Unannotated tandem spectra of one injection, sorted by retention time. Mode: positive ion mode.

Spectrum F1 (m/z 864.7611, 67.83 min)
521.722(29)
545.795(55)
547.784(38)
549.707(245)
551.775(263)
552.820(28)
563.753(171)
565.671(999)
573.672(99)
575.791(51)
577.729(532)
579.950(27)
591.721(815)
593.748(130)
601.764(91)
619.862(129)
657.824(26)
679.893(45)
733.930(26)
777.922(40)
805.074(28)
805.914(101)
809.093(38)
812.012(33)
813.905(26)
830.075(366)
846.946(342)
848.006(837)

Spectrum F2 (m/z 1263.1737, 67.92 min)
552.783(548)
554.028(128)
603.774(218)
605.768(461)
609.826(198)
617.981(146)
631.875(125)
651.658(262)
660.685(154)
677.884(190)
702.708(140)
710.040(337)
711.173(999)
712.064(775)
788.877(145)
869.156(134)
925.902(141)
1009.097(155)
1066.086(158)
1081.721(313)
1146.272(232)
1151.385(565)
1201.387(155)
1203.455(212)
1231.417(212)
1233.089(135)
1244.476(152)
1245.373(644)

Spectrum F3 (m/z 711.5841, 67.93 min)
543.396(114)
580.640(26)
599.459(999)
655.521(320)
711.586(40)

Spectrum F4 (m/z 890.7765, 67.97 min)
493.693(34)
505.760(21)
549.716(37)
551.718(40)
563.731(40)
565.736(49)
573.752(84)
575.755(156)
576.757(21)
577.718(508)
589.822(59)
591.688(993)
592.577(22)
593.761(35)
597.636(26)
601.740(69)
603.845(173)
617.700(418)
619.737(194)
838.088(25)
856.071(268)
872.351(45)
873.365(257)
874.003(999)

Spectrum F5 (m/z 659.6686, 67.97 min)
211.216(36)
225.271(37)
239.278(54)
253.283(57)
281.243(63)
295.308(77)
309.354(72)
337.402(82)
351.416(83)
365.449(95)
393.443(92)
407.493(99)
431.664(35)
491.677(74)
519.661(71)
533.635(63)
547.768(61)
561.716(62)
575.695(95)
585.840(35)
589.706(64)
601.825(64)
603.745(111)
613.857(76)
623.830(90)
641.057(105)
641.864(999)
642.820(40)

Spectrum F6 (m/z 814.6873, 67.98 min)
184.175(169)
364.436(79)
390.395(30)
392.445(113)
515.664(56)
517.657(297)
521.673(33)
543.678(296)
544.677(23)
545.681(915)
546.655(32)
547.700(456)
549.695(78)
569.779(45)
571.717(271)
573.705(552)
575.674(53)
597.750(33)
599.801(146)
601.763(21)
629.755(148)
779.128(29)
779.937(179)
796.067(70)
797.243(338)
797.952(999)
798.637(36)

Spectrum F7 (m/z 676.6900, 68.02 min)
366.426(23)
616.753(30)
620.860(71)
623.901(27)
640.982(51)
641.917(146)
644.948(71)
646.976(43)
648.403(20)
649.054(124)
650.029(42)
657.889(86)
658.907(704)
659.885(999)
660.722(27)

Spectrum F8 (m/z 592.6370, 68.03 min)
562.857(371)
574.824(999)
575.804(460)

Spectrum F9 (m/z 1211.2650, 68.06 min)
500.868(186)
554.744(187)
580.770(258)
585.484(201)
598.751(257)
608.688(342)
623.889(272)
624.745(999)
626.115(219)
627.767(202)
629.688(323)
634.767(311)
654.849(225)
674.869(192)
871.783(211)
873.088(325)
917.113(201)
929.102(235)
931.252(445)
1003.017(189)
1051.437(206)
1099.364(527)
1167.438(234)
1168.232(308)
1175.636(231)
1177.691(386)
1193.396(719)
1194.881(324)

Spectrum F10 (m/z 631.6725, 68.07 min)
151.173(72)
333.392(22)
347.347(35)
379.449(21)
393.689(34)
463.714(25)
491.762(24)
505.692(23)
518.782(58)
519.607(31)
533.837(37)
547.796(40)
555.878(26)
557.740(42)
561.755(22)
571.975(37)
573.766(71)
575.792(84)
589.898(27)
595.898(51)
599.893(125)
603.897(27)
613.810(999)
614.735(42)

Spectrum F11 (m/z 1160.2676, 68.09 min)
282.314(31)
296.331(277)
300.326(169)
352.392(70)
356.388(103)
373.117(21)
534.596(64)
552.607(925)
553.610(33)
590.658(72)
606.652(23)
607.653(76)
608.669(999)

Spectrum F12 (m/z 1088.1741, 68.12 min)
500.703(123)
503.600(114)
504.455(82)
512.587(81)
527.607(119)
529.595(105)
536.813(381)
552.795(999)
553.771(105)
579.872(81)
603.896(99)
604.863(104)
630.817(96)
638.832(84)
752.053(116)
777.996(85)
812.059(84)
840.153(121)
896.277(92)
939.660(93)
948.090(83)
1012.192(92)
1028.466(235)
1033.168(110)
1046.149(105)
1058.185(117)
1070.187(617)
1071.276(283)

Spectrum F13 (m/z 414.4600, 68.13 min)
359.427(999)
360.296(52)

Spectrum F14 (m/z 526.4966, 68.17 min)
511.471(6)
526.498(999)

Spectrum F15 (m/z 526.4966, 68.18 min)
507.915(999)

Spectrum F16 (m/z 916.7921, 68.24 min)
549.741(23)
575.807(21)
577.681(530)
591.675(54)
597.669(66)
599.713(21)
601.712(61)
603.726(125)
605.763(20)
615.739(65)
617.689(604)
618.719(25)
619.777(66)
623.673(24)
631.696(37)
643.774(384)
645.766(55)
859.025(24)
865.984(23)
881.988(233)
898.148(60)
899.171(230)
900.001(999)
900.874(24)

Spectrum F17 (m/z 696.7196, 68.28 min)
357.392(32)
384.472(28)
394.651(54)
427.676(35)
468.572(47)
579.844(48)
632.009(29)
640.795(26)
643.973(23)
661.033(39)
661.965(31)
663.011(129)
678.226(105)
678.941(999)
679.812(82)

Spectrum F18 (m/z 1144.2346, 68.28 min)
515.552(42)
540.714(33)
541.679(24)
543.552(21)
552.812(271)
557.777(34)
566.921(21)
578.806(35)
592.912(999)
594.018(24)
604.676(25)
606.762(28)
611.730(21)
891.931(34)
1050.552(21)
1084.452(50)
1085.140(22)
1126.417(157)

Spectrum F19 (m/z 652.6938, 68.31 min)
590.948(127)
592.885(142)
596.880(178)
607.001(217)
633.930(241)
634.921(999)
635.865(273)

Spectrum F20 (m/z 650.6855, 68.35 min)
324.383(27)
537.789(37)
562.877(25)
590.748(65)
592.805(67)
594.831(54)
604.726(52)
614.806(47)
615.917(83)
620.962(39)
622.864(28)
631.920(64)
632.867(999)
633.825(296)

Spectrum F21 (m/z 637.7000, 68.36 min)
95.085(8)
97.101(11)
267.269(16)
268.273(8)
281.283(7)
282.287(11)
284.298(8)
296.332(7)
297.332(7)
314.343(10)
315.343(16)
324.335(12)
325.369(8)
340.355(7)
352.393(12)
353.396(13)
354.376(7)
370.401(10)
371.409(17)
380.421(8)
581.239(6)
581.604(17)
591.627(11)
607.659(13)
609.671(9)
618.693(17)
619.656(169)
637.709(999)

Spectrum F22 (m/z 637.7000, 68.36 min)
356.712(25)
370.670(29)
581.660(150)
590.949(36)
591.914(78)
595.830(27)
602.984(37)
605.902(39)
607.886(74)
609.925(45)
618.920(139)
619.900(999)
620.952(140)

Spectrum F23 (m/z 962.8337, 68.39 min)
579.760(185)
601.755(43)
605.714(238)
606.778(205)
607.770(165)
615.700(49)
617.735(43)
627.804(63)
631.814(66)
643.682(462)
645.840(202)
679.742(48)
763.013(44)
793.000(67)
822.039(63)
882.078(74)
894.208(65)
900.132(78)
902.139(70)
903.160(94)
910.139(402)
912.007(999)
927.245(90)
928.076(978)
929.157(87)
944.296(112)
945.107(868)
946.025(190)

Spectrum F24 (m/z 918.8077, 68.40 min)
575.748(46)
577.648(96)
579.814(49)
591.675(83)
601.733(28)
603.715(296)
605.722(63)
617.767(147)
618.821(96)
619.737(999)
645.057(28)
645.776(64)
647.704(72)
777.006(32)
818.034(50)
856.070(33)
858.260(36)
859.127(48)
859.967(43)
860.995(62)
865.957(30)
868.045(115)
874.096(50)
883.035(38)
884.029(174)
900.305(68)
901.216(269)
902.049(296)

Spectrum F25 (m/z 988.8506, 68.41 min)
603.743(60)
605.754(570)
606.756(67)
631.828(89)
641.793(157)
643.833(149)
645.846(52)
653.746(56)
669.855(89)
671.803(98)
818.901(49)
848.202(53)
908.033(182)
910.083(93)
926.183(123)
928.156(42)
929.196(47)
930.211(50)
931.157(66)
936.063(329)
938.076(933)
938.774(42)
953.173(85)
954.106(863)
955.166(115)
970.200(201)
971.146(999)
972.129(119)

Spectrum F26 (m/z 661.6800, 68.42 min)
520.811(22)
534.930(21)
562.883(25)
563.880(25)
577.799(35)
585.850(42)
587.881(25)
591.841(29)
601.873(39)
603.918(54)
605.040(73)
605.795(342)
615.935(25)
619.878(50)
625.900(224)
629.908(24)
631.944(20)
642.904(189)
643.909(999)
644.905(89)

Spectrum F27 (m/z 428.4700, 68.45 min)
143.160(116)
232.242(44)
269.222(466)
312.690(260)
319.340(80)
327.379(97)
328.720(100)
330.802(103)
343.297(129)
359.330(910)
359.963(270)
372.260(47)
382.652(160)
384.667(999)
386.351(103)

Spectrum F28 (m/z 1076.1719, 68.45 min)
268.300(101)
296.331(287)
300.326(32)
506.565(51)
524.575(973)
534.597(58)
552.607(999)

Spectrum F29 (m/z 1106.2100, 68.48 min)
296.331(35)
297.335(25)
552.607(511)
553.610(999)
554.613(464)

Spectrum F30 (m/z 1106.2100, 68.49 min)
552.811(484)
553.811(999)
554.779(525)

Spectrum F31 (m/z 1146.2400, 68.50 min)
529.678(26)
538.940(40)
542.899(37)
552.819(559)
554.864(31)
559.605(38)
561.765(139)
566.905(85)
579.873(55)
580.885(91)
585.686(35)
592.858(58)
593.884(108)
594.867(999)
595.911(37)
608.935(44)
622.932(40)
657.695(29)
893.474(42)
917.795(27)
940.189(31)
996.412(23)
1034.478(34)
1074.147(28)
1086.319(33)
1088.113(27)
1114.271(272)
1128.422(119)

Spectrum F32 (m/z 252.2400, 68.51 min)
138.165(789)
138.935(54)
153.199(999)
154.013(68)

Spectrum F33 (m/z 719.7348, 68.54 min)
184.101(32)
435.530(23)
525.845(22)
578.018(34)
578.708(167)
593.777(24)
605.840(22)
645.937(34)
647.927(34)
649.822(31)
659.837(56)
660.877(41)
661.807(156)
662.801(999)
663.810(626)
672.994(22)
673.907(39)
674.835(22)
677.901(23)
683.841(99)
684.937(34)
685.915(31)
689.883(25)
690.984(21)
691.918(36)
700.896(302)
701.906(715)
702.913(180)

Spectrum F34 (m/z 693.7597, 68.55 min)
231.288(204)
273.304(357)
273.986(41)
353.659(56)
365.767(42)
366.651(37)
380.651(45)
382.710(43)
408.737(39)
552.946(39)
592.957(322)
594.938(75)
595.910(40)
606.821(33)
623.988(71)
633.963(68)
635.065(95)
635.976(88)
637.866(100)
646.992(81)
647.951(98)
648.909(36)
659.022(67)
662.891(63)
673.975(41)
675.054(517)
675.978(999)
676.913(444)

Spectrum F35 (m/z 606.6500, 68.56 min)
265.272(145)
548.851(104)
587.821(207)
588.816(999)
589.873(170)

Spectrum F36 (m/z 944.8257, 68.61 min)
575.728(62)
577.805(34)
603.707(538)
604.747(57)
605.787(74)
606.721(25)
615.794(32)
617.776(129)
619.795(88)
624.741(48)
625.829(39)
629.828(47)
631.826(24)
643.759(43)
644.762(55)
645.776(997)
673.871(44)
858.002(44)
882.125(34)
885.114(50)
887.094(48)
894.069(104)
899.301(42)
900.138(133)
910.151(155)
926.115(97)
927.258(465)
928.079(999)

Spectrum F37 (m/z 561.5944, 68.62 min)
193.242(39)
435.718(150)
445.766(39)
449.676(91)
477.668(155)
487.741(54)
491.730(91)
501.755(46)
503.679(65)
505.827(139)
519.740(39)
525.864(69)
529.745(94)
542.789(68)
543.781(999)
544.707(77)

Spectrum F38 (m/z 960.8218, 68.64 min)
576.763(31)
577.811(33)
605.753(583)
607.805(47)
625.774(40)
627.745(36)
633.844(25)
641.706(184)
643.740(93)
659.749(57)
661.834(26)
704.792(25)
705.931(25)
707.860(28)
884.234(29)
885.213(27)
887.161(38)
901.057(36)
903.138(39)
907.303(32)
908.110(230)
910.100(999)
924.469(35)
926.017(610)
927.203(83)
942.178(129)
943.151(435)
944.151(413)

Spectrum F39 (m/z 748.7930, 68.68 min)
184.157(105)
464.523(31)
482.676(23)
510.754(23)
520.748(22)
553.882(43)
554.810(103)
563.694(24)
607.739(122)
647.025(29)
648.941(29)
660.931(23)
686.090(39)
688.963(52)
690.209(33)
691.025(240)
692.915(83)
703.039(32)
703.916(32)
705.043(30)
705.794(67)
706.979(34)
713.072(69)
713.913(33)
721.005(23)
730.021(128)
730.980(999)
731.889(275)

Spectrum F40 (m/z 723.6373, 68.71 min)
553.802(60)
555.855(40)
578.177(40)
578.917(189)
592.933(76)
596.025(77)
596.696(55)
597.784(55)
599.725(53)
601.949(47)
606.912(230)
625.829(90)
648.885(40)
660.057(48)
661.011(89)
662.976(251)
663.981(127)
664.969(74)
665.902(102)
667.831(122)
678.101(43)
687.033(47)
688.051(68)
689.042(55)
704.994(725)
705.917(999)
706.875(238)
707.520(54)

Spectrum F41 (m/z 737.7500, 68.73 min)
173.161(39)
301.734(38)
356.685(56)
513.607(40)
520.654(44)
527.666(50)
541.676(54)
555.741(40)
569.731(49)
597.786(89)
606.923(299)
611.713(36)
625.614(37)
639.874(42)
674.848(209)
677.899(71)
679.782(119)
681.726(999)
682.739(60)
684.813(36)
691.904(87)
701.968(170)
702.921(186)
705.710(56)
707.845(35)
718.998(115)
719.904(815)
720.805(387)

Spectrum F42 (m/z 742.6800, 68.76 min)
95.086(276)
135.080(415)
177.127(199)
184.073(362)
222.201(123)
264.268(193)
274.112(98)
316.749(104)
378.272(106)
442.409(112)
468.412(608)
469.412(276)
495.443(229)
496.443(955)
497.446(999)
524.475(243)
525.479(508)
602.268(92)
724.741(168)

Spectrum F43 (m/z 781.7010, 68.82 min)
390.445(21)
480.924(20)
481.827(21)
495.709(29)
508.791(21)
509.769(24)
510.672(30)
521.684(78)
535.660(25)
536.753(36)
537.716(25)
538.764(24)
549.658(36)
550.726(22)
552.774(34)
566.730(38)
650.912(174)
669.791(63)
697.995(22)
722.580(62)
723.820(77)
725.080(95)
725.882(999)
737.746(22)
746.930(58)
763.030(73)
764.025(312)
764.977(48)

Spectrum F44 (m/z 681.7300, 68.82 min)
97.101(14)
111.117(8)
201.126(14)
352.393(12)
356.388(188)
357.391(62)
368.390(10)
662.715(23)
663.722(11)
681.730(999)

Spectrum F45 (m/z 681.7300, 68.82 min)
550.786(386)
623.833(91)
625.827(251)
646.080(86)
646.877(182)
662.937(479)
663.941(999)
664.912(557)

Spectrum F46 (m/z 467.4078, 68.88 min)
97.136(31)
137.173(221)
183.226(999)
184.107(26)
212.131(61)
267.326(33)
336.756(29)
382.215(44)
407.488(67)
408.650(55)
411.842(51)
423.011(37)
424.152(26)
432.701(25)
448.726(176)
451.653(44)

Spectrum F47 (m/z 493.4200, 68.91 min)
109.120(252)
117.099(26)
121.154(141)
125.088(40)
135.113(249)
139.163(48)
149.193(150)
155.164(325)
183.211(621)
191.244(132)
229.267(79)
237.271(999)
238.200(60)
255.279(33)
257.310(431)
285.343(231)
313.390(138)
393.673(25)
417.745(34)
419.667(228)
420.502(51)
432.736(47)
433.432(47)
437.478(88)
463.919(25)
474.779(222)
475.673(623)
476.679(104)

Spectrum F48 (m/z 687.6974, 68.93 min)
295.330(31)
351.424(50)
365.436(56)
379.467(64)
407.493(71)
459.714(28)
501.738(28)
505.664(104)
519.633(107)
533.665(88)
547.716(92)
554.807(32)
555.839(55)
561.712(105)
571.764(35)
575.757(70)
585.802(39)
589.766(66)
603.861(97)
617.812(56)
627.927(29)
629.840(54)
631.821(80)
641.905(35)
651.885(83)
669.017(90)
669.908(999)
670.822(30)

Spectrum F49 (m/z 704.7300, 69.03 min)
184.165(77)
184.909(27)
438.749(25)
520.862(21)
560.903(25)
563.911(27)
579.682(21)
604.886(41)
629.836(21)
630.983(21)
645.000(44)
645.862(27)
646.975(97)
648.177(45)
648.995(159)
651.944(23)
663.088(23)
669.006(99)
669.965(74)
672.951(34)
674.912(28)
677.068(28)
685.874(149)
686.947(999)
687.914(618)
689.068(27)

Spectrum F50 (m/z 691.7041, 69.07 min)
337.663(33)
407.660(53)
425.730(40)
523.835(26)
550.826(544)
551.761(33)
577.931(46)
578.884(50)
631.976(40)
633.095(31)
634.865(46)
635.807(445)
636.755(37)
644.918(28)
645.936(31)
647.076(33)
649.101(40)
649.941(28)
654.910(47)
655.926(142)
656.909(56)
660.002(70)
663.176(42)
664.034(37)
672.906(336)
673.958(999)
674.971(283)
677.197(35)

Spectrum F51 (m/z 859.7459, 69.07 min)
123.117(42)
125.132(31)
172.799(35)
177.921(35)
184.073(999)
185.075(56)
353.786(37)
357.745(42)
615.134(40)
669.956(36)
725.203(38)
767.804(38)
806.925(36)

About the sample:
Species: Homo sapiens
Acquired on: LTQ Orbitrap Velos
Study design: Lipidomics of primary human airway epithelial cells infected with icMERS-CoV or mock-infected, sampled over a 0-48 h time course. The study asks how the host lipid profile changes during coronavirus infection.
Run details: material: primary human airway epithelial cells; time: 48 h; method: lipidomics LC-MS/MS positive mode, HSS T3 column, LTQ Orbitrap Velos; treatment: icMERS-CoV infection
Dataset: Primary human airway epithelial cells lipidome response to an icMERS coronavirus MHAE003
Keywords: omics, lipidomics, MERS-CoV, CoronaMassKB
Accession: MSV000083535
